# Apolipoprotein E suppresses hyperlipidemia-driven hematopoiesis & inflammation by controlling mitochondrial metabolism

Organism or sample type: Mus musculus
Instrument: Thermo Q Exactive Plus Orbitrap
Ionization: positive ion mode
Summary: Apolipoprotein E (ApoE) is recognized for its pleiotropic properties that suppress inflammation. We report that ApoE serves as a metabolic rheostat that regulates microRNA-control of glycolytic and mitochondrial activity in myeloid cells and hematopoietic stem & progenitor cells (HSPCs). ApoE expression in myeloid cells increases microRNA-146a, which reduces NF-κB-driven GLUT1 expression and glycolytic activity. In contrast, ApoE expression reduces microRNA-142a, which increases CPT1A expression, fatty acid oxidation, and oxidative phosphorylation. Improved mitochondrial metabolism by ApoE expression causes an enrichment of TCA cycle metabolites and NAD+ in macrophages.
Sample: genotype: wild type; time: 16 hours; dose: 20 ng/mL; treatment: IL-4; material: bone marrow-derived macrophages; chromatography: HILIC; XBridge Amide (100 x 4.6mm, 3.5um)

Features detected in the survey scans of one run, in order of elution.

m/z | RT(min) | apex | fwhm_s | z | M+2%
782.5771 | 6.69 | 7.1e4 | 25 | - | -
282.1907 | 6.69 | 6.4e4 | 19 | - | -
438.2050 | 6.69 | 6.3e4 | 10 | - | -
266.1050 | 6.69 | 6.1e4 | 19 | - | -
326.2166 | 6.69 | 5.8e4 | 40 | - | -
222.0547 | 6.72 | 1.3e6 | 53 | 1 | -
206.0772 | 6.72 | 1.0e6 | 48 | - | -
199.0009 | 6.72 | 8.4e5 | 42 | - | -
241.0492 | 6.72 | 7.1e5 | 41 | 1 | -
272.1853 | 6.72 | 2.1e5 | 19 | - | -
767.4743 | 6.72 | 1.1e5 | 17 | - | -
323.0394 | 6.72 | 7.4e4 | 20 | - | -
196.9519 | 6.72 | 7.1e4 | 7 | - | -
96.0636 | 6.72 | 6.4e4 | 41 | - | -
227.0691 | 6.72 | 5.7e4 | 15 | - | -
183.0612 | 6.75 | 5.0e5 | 44 | 1 | 15
200.0227 | 6.75 | 4.2e5 | 39 | - | -
199.0387 | 6.75 | 2.9e5 | 44 | - | -
224.0877 | 6.75 | 2.2e5 | 46 | - | -
129.1020 | 6.75 | 1.3e5 | 53 | - | -
208.0747 | 6.75 | 1.3e5 | 48 | - | -
151.0963 | 6.75 | 1.1e5 | 72 | - | -
83.0576 | 6.75 | 8.3e4 | 36 | - | -
140.0015 | 6.77 | 3.2e5 | 44 | - | -
214.0877 | 6.77 | 2.7e5 | 15 | - | -
184.0452 | 6.77 | 1.9e5 | 36 | - | -
102.1276 | 6.77 | 6.7e4 | 10 | - | -
96.9217 | 6.80 | 4.0e5 | 17 | - | -
80.9478 | 6.80 | 2.0e5 | 17 | - | -
139.0500 | 6.80 | 1.5e5 | 22 | - | -
98.9186 | 6.80 | 1.1e5 | 20 | - | -
114.8925 | 6.80 | 1.1e5 | 7 | - | -
121.9743 | 6.80 | 9.5e4 | 12 | - | -
125.0708 | 6.80 | 8.4e4 | 62 | - | -
82.9448 | 6.80 | 7.8e4 | 15 | - | -
203.1831 | 6.80 | 6.4e4 | 29 | - | -
162.1123 | 6.80 | 6.3e4 | 12 | - | -
126.0773 | 6.80 | 5.9e4 | 52 | - | -
239.1487 | 6.80 | 5.4e4 | 35 | - | -
302.1957 | 6.83 | 5.9e5 | 14 | 1 | -
